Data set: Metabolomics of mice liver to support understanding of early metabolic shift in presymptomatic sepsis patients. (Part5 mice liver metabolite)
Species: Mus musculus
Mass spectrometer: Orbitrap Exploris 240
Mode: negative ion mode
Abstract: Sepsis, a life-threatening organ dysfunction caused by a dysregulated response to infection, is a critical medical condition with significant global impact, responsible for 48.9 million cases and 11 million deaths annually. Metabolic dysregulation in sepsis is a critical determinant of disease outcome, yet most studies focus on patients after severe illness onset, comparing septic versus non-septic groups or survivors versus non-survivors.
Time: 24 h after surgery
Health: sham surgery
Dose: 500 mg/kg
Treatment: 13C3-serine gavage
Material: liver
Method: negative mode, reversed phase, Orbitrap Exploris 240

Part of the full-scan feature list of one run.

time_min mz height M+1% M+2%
0.04 349.829 7.4e4 - -
0.06 347.832 1.0e5 - -
0.06 133.906 5.5e4 - -
0.06 351.828 4.6e4 - -
0.09 221.842 1.1e5 - -
0.09 130.944 5.8e4 - -
0.11 197.808 5.9e4 - -
0.12 201.889 1.8e5 - -
0.12 163.847 1.5e5 - -
0.12 203.886 1.3e5 - -
0.12 161.850 1.1e5 - -
0.12 209.834 1.1e5 - -
0.12 165.844 5.0e4 - -
0.12 195.811 4.2e4 - -
0.12 328.894 3.6e4 - -
0.13 169.925 1.0e5 - -
0.13 143.884 5.1e4 - -
0.14 213.915 1.9e5 - -
0.14 123.902 1.5e5 - -
0.14 129.867 1.1e5 - -
0.14 133.907 1.1e5 - -
0.14 219.863 1.1e5 - -
0.14 189.870 8.3e4 - -
0.14 131.951 6.0e4 - -
0.14 238.875 5.7e4 - -
0.14 646.686 3.6e4 - -
0.16 213.873 8.2e4 - -
0.16 234.924 8.0e4 - -
0.16 123.878 7.6e4 - -
0.16 171.879 4.1e4 - -
0.16 255.822 3.8e4 - -
0.17 466.817 9.6e4 - -
0.17 657.717 7.4e4 - -
0.17 525.808 4.7e4 - -
0.18 150.983 1.0e5 - -
0.18 184.957 7.5e4 - -
0.19 188.942 5.6e4 - -
0.20 348.859 2.3e5 - -
0.20 334.864 1.1e5 - -
0.20 274.859 8.6e4 - -
0.20 263.866 4.9e4 - -
0.20 322.879 4.4e4 - -
0.20 658.716 4.0e4 - -
0.20 320.865 3.7e4 - -
0.20 492.794 3.6e4 - -
0.21 656.715 2.7e5 - -
0.21 465.787 2.5e5 32 -
0.21 304.869 2.5e5 13 17
0.21 511.793 2.2e5 23 -
0.21 239.903 2.0e5 - -
0.21 308.864 2.0e5 8 -
0.21 144.943 1.6e5 - -
0.21 494.790 1.4e5 28 46
0.21 182.897 1.1e5 - -
0.21 349.868 1.1e5 - -
0.21 188.933 1.1e5 - -
0.21 611.717 1.0e5 27 -
0.21 554.720 9.7e4 26 65
0.21 362.875 9.6e4 22 -
0.21 482.790 8.9e4 - -
0.21 330.887 8.1e4 - -
0.21 262.858 6.9e4 - -
0.21 138.907 6.8e4 - -
0.21 334.880 6.6e4 - -
0.21 654.720 6.3e4 - -
0.21 207.919 5.9e4 - -
0.21 509.797 5.4e4 - -
0.21 203.906 5.2e4 - -
0.21 285.909 4.7e4 - -
0.21 229.937 4.2e4 - -
0.21 209.927 4.2e4 - -
0.21 142.897 4.1e4 - -
0.21 198.803 3.9e4 - -
0.21 500.785 3.8e4 - -
0.21 123.911 3.8e4 - -
0.23 100.905 1.4e5 - -
0.23 121.913 8.4e4 - -
0.23 335.862 7.6e4 - -
0.23 498.785 7.5e4 - -
0.23 408.789 7.2e4 - -
0.23 189.932 6.0e4 - -
0.23 316.870 5.7e4 - -
0.23 280.869 5.4e4 - -
0.23 340.854 5.2e4 - -
0.23 342.871 5.1e4 - -
0.23 153.900 5.1e4 - -
0.23 420.790 4.4e4 - -
0.23 339.838 4.3e4 - -
0.23 104.929 4.1e4 - -
0.23 476.818 3.8e4 - -
0.23 175.942 3.6e4 - -
0.24 170.941 2.5e5 - -
0.24 307.856 2.4e5 - -
0.24 344.866 2.4e5 16 25
0.24 136.910 2.2e5 - -
0.24 326.830 2.1e5 - -
0.24 453.786 8.5e4 - -
0.24 100.904 7.3e4 - -
0.24 232.931 7.1e4 - -
0.24 148.919 6.5e4 - -
0.24 100.953 6.1e4 - -
0.24 212.882 5.3e4 - -
0.24 484.789 5.2e4 - -
0.24 252.830 4.8e4 - -
0.24 321.872 4.7e4 - -
0.24 142.947 4.6e4 - -
0.24 161.885 4.4e4 - -
0.25 170.871 1.5e5 - -
0.25 338.859 1.3e5 - -
0.25 159.869 1.3e5 - -
0.25 234.761 1.2e5 - -
0.25 197.940 1.0e5 - -
0.25 172.868 9.5e4 - -
0.25 128.878 8.8e4 - -
0.25 210.884 8.4e4 - -
0.25 328.827 8.2e4 - -
0.25 159.887 7.8e4 - -
0.25 145.941 7.4e4 - -
0.25 298.835 6.6e4 - -
0.25 163.929 6.3e4 - -
0.25 92.920 5.2e4 - -
0.25 147.939 5.0e4 - -
0.25 316.801 4.4e4 - -
0.25 180.879 4.3e4 - -
0.25 562.727 4.1e4 41 -
0.25 297.827 3.7e4 - -
0.26 270.866 4.9e4 - -
0.26 343.870 3.7e4 - -
0.28 461.795 1.3e5 23 -
0.28 236.759 5.1e4 - -
0.28 566.721 3.7e4 - -
0.30 232.764 1.8e5 - -
0.30 154.947 1.4e5 - -
0.30 196.941 1.1e5 - -
0.30 230.766 1.0e5 - -
0.30 416.797 8.9e4 - -
0.30 138.860 7.8e4 - -
0.30 197.890 5.5e4 - -
0.30 336.835 5.1e4 - -
0.30 255.770 5.0e4 - -
0.30 172.938 4.1e4 - -
0.31 199.936 6.7e4 - -
0.33 334.838 1.1e5 - -
0.33 178.880 8.3e4 - -
0.36 200.933 6.9e4 - -
0.39 215.926 4.5e4 - -
0.40 463.794 1.0e5 - -
0.55 219.845 1.7e5 - -
0.59 123.902 1.6e5 - -
0.61 151.897 4.6e4 - -
0.62 169.907 8.1e4 - -
0.62 226.900 7.7e4 - -
0.62 145.881 6.7e4 - -
0.66 145.941 4.9e4 - -
0.67 315.864 9.5e4 - -
0.71 221.842 1.1e5 - -
0.71 257.819 5.6e4 - -
0.75 195.907 3.6e4 - -
0.76 242.887 5.8e4 - -
0.76 103.920 5.1e4 - -
0.80 153.913 1.8e5 - -
0.80 133.907 1.2e5 - -
0.80 309.856 4.9e4 - -
0.81 199.899 2.2e5 - -
0.81 116.929 2.2e5 - -
0.81 163.847 1.8e5 - -
0.81 173.926 6.3e4 - -
0.81 240.872 4.4e4 - -
0.82 141.912 5.0e4 - -
0.83 197.808 7.5e4 - -
0.85 161.850 1.7e5 - -
0.85 209.834 1.6e5 - -
0.85 189.870 1.4e5 - -
0.85 213.873 1.0e5 - -
0.85 143.884 1.0e5 - -
0.85 123.878 9.5e4 - -
0.85 265.890 8.4e4 - -
0.85 155.910 6.1e4 - -
0.85 210.879 5.4e4 - -
0.86 238.875 1.3e5 - -
0.86 223.902 1.3e5 - -
0.86 165.844 6.1e4 - -
0.86 228.846 5.7e4 - -
0.86 85.947 4.8e4 - -
0.86 230.843 4.0e4 - -
0.87 293.885 8.3e4 - -
0.87 352.853 7.1e4 - -
0.87 283.856 5.6e4 - -
0.87 157.863 5.2e4 - -
0.88 187.874 2.1e5 - -
0.88 195.811 5.8e4 - -
0.88 171.879 4.4e4 - -
0.89 133.907 1.0e5 - -
0.89 148.879 9.4e4 - -
0.91 231.871 8.2e4 - -
0.91 238.858 5.0e4 - -
0.91 246.965 4.4e4 - -
0.92 229.874 2.2e5 - -
0.92 160.842 2.1e5 - -
0.92 162.839 2.1e5 - -
0.92 126.881 1.4e5 - -
0.92 164.836 7.5e4 - -
0.92 187.861 7.1e4 - -
0.92 189.858 5.9e4 - -
0.92 183.848 5.9e4 - -
0.92 197.890 5.6e4 - -
0.92 153.900 4.6e4 - -
0.92 336.835 3.8e4 - -
0.92 248.887 3.8e4 - -
0.93 89.024 2.6e5 - -
0.95 265.851 4.7e4 - -
0.95 185.845 3.8e4 - -
0.96 255.822 5.4e4 - -
1.00 248.904 9.2e4 - -
1.01 302.874 2.2e5 - -
1.01 179.936 2.0e5 - -
1.01 143.935 1.7e5 - -
1.01 402.917 1.7e5 - -
1.01 233.931 1.6e5 - -
1.01 294.880 1.5e5 25 49
1.01 306.869 1.2e5 - -
1.01 275.906 1.2e5 - -
1.01 386.939 1.2e5 - -
1.01 320.886 1.1e5 - -
1.01 418.891 1.0e5 - -
1.01 312.903 9.5e4 - -
1.01 220.909 8.4e4 - -
1.01 434.867 8.4e4 - -
1.01 303.913 8.2e4 - -
1.01 144.904 7.9e4 - -
1.01 178.949 6.8e4 - -
1.01 205.936 6.4e4 - -
1.01 110.943 6.0e4 - -
1.01 154.933 5.9e4 - -
1.01 117.936 5.5e4 - -
1.01 276.876 5.4e4 - -
1.01 305.872 4.9e4 - -
1.01 312.917 4.8e4 - -
1.01 307.907 4.8e4 - -
1.01 188.894 4.7e4 - -
1.01 317.886 4.6e4 - -
1.01 102.989 4.5e4 - -
1.01 116.986 4.4e4 - -
1.01 190.890 4.1e4 - -
1.01 244.964 4.0e4 - -
1.01 140.868 4.0e4 - -
1.01 260.919 3.9e4 - -
1.01 365.884 3.9e4 - -
1.01 149.937 3.8e4 - -
1.02 136.872 2.2e5 6 22
1.02 134.875 2.1e5 - -
1.02 180.862 1.1e5 - -
1.02 178.865 8.5e4 - -
1.02 102.934 7.1e4 - -
1.02 161.926 4.9e4 - -
1.02 182.860 4.6e4 - -
1.02 450.841 3.7e4 - -
1.03 168.836 2.2e5 - -
1.03 129.936 1.8e5 - -
1.03 100.934 1.4e5 - -
1.03 85.947 4.6e4 - -
1.06 226.966 8.2e4 - -
1.07 131.083 6.4e4 - -
1.08 258.916 1.1e5 - -
1.08 196.894 8.8e4 - -
1.08 192.929 6.7e4 - -
1.08 214.892 5.0e4 - -
1.09 194.946 7.5e4 - -
1.12 165.844 2.6e5 - -
1.12 74.025 1.9e5 - -
1.12 177.845 1.1e5 - -
1.12 171.006 1.1e5 - -
1.12 179.842 1.0e5 - -
1.12 203.844 9.0e4 - -
1.12 289.033 8.3e4 - -
1.13 127.870 2.7e5 - -
1.13 131.046 2.2e5 - -
1.13 96.960 1.7e5 - -
1.13 79.957 1.6e5 - -
1.13 138.860 1.3e5 - -
1.13 225.062 1.2e5 - -
1.13 249.880 7.8e4 - -
1.14 269.938 2.3e5 - -
1.14 215.869 2.3e5 - -
1.14 217.866 1.5e5 - -
1.14 210.910 9.1e4 - -
1.14 223.932 7.8e4 - -
1.15 214.049 2.6e5 - -
1.15 209.030 2.3e5 - -
1.15 129.936 2.3e5 - -
1.15 142.944 2.3e5 11 -
1.15 300.049 1.9e5 - -
1.15 103.004 1.7e5 - -
1.15 310.941 1.2e5 - -
1.15 183.848 9.2e4 - -
1.15 200.881 7.1e4 - -
1.15 144.952 7.1e4 - -
1.15 113.942 6.7e4 - -
1.15 216.135 6.1e4 - -
1.15 159.947 5.8e4 - -
1.15 176.942 5.6e4 - -
1.15 155.937 5.1e4 - -
1.15 142.937 4.4e4 - -
1.16 221.903 1.6e5 - -
1.16 172.830 1.6e5 - -
1.16 177.913 1.6e5 - -
1.16 168.836 1.5e5 - -
1.16 218.078 1.3e5 - -
1.16 233.971 1.2e5 - -
1.16 205.035 1.2e5 - -
1.16 221.926 7.8e4 - -
1.16 99.009 6.5e4 - -
1.16 174.828 5.6e4 - -
1.16 223.900 5.4e4 - -
1.17 161.057 1.6e5 - -
1.17 558.065 1.5e5 24 -
1.17 274.974 1.3e5 - -
1.17 189.858 1.1e5 - -
1.17 391.901 6.7e4 - -
1.17 126.881 6.6e4 - -
1.18 116.929 2.3e5 - -
1.18 270.935 2.0e5 - -
1.18 289.974 1.3e5 - -
1.18 299.919 1.1e5 - -
1.18 285.990 1.1e5 - -
1.18 244.987 1.1e5 - -
1.18 135.902 7.8e4 - -
1.18 159.030 6.6e4 - -
1.19 74.025 2.1e5 - -
1.19 163.025 1.1e5 - -
1.20 173.104 2.7e5 - -
1.20 325.125 2.5e5 - -
1.20 202.084 2.3e5 - -
1.20 258.979 1.0e5 - -
1.20 184.073 5.8e4 - -
1.20 311.843 4.6e4 - -
1.21 298.115 2.4e5 - -
1.21 382.104 2.2e5 - -
1.21 189.052 2.2e5 - -
1.21 211.001 1.9e5 - -
1.21 75.009 1.8e5 - -
1.21 242.080 1.2e5 - -
1.21 201.071 1.2e5 - -
1.21 286.974 1.1e5 - -
1.21 171.041 8.3e4 - -
1.21 253.057 7.8e4 - -
1.21 203.087 7.2e4 - -
1.21 314.984 7.0e4 - -
1.21 235.942 6.4e4 - -
1.21 343.995 5.8e4 - -
1.21 286.989 5.0e4 - -
1.23 87.009 2.8e5 - -
1.23 152.996 2.7e5 - -
1.23 300.040 2.7e5 - -
1.23 182.066 2.7e5 - -
1.23 245.971 2.6e5 - -
1.23 555.155 2.4e5 - -
1.23 379.021 2.2e5 - -
1.23 85.030 2.1e5 - -
1.23 347.018 2.0e5 - -
1.23 273.979 1.9e5 - -
1.23 370.026 1.6e5 - -
1.23 259.105 1.5e5 - -
1.23 277.033 1.5e5 - -
1.23 246.074 1.4e5 - -
1.23 135.030 1.2e5 - -
1.23 326.110 9.6e4 - -
1.23 167.952 8.0e4 - -
1.23 278.982 7.5e4 - -
1.23 92.035 7.4e4 - -
1.23 425.035 6.7e4 - -
1.23 304.071 6.3e4 - -
1.23 203.074 5.6e4 - -
1.23 228.072 5.1e4 - -
1.23 83.014 4.8e4 - -
1.24 306.969 2.4e5 - -
1.24 228.799 2.3e5 - -
1.24 318.737 2.3e5 - -
1.24 403.036 1.9e5 - -
1.24 219.037 1.6e5 - -
1.24 247.810 1.6e5 - -
1.24 242.052 1.4e5 - -
1.24 424.032 1.3e5 - -
1.24 181.072 1.0e5 - -
1.24 249.808 7.7e4 - -
1.24 158.939 7.2e4 - -
1.24 217.048 7.2e4 - -
1.24 337.843 4.3e4 - -
1.24 343.015 3.9e4 - -
1.25 339.838 2.4e5 16 28
1.25 295.025 1.6e5 - -
1.25 267.030 1.1e5 - -
1.25 339.110 1.0e5 - -
1.25 139.985 1.0e5 - -
1.25 171.946 7.2e4 - -
1.25 174.829 4.1e4 - -
1.26 151.061 1.6e5 - -
1.26 397.116 1.2e5 - -
1.26 326.927 9.7e4 - -
1.26 448.008 6.1e4 - -
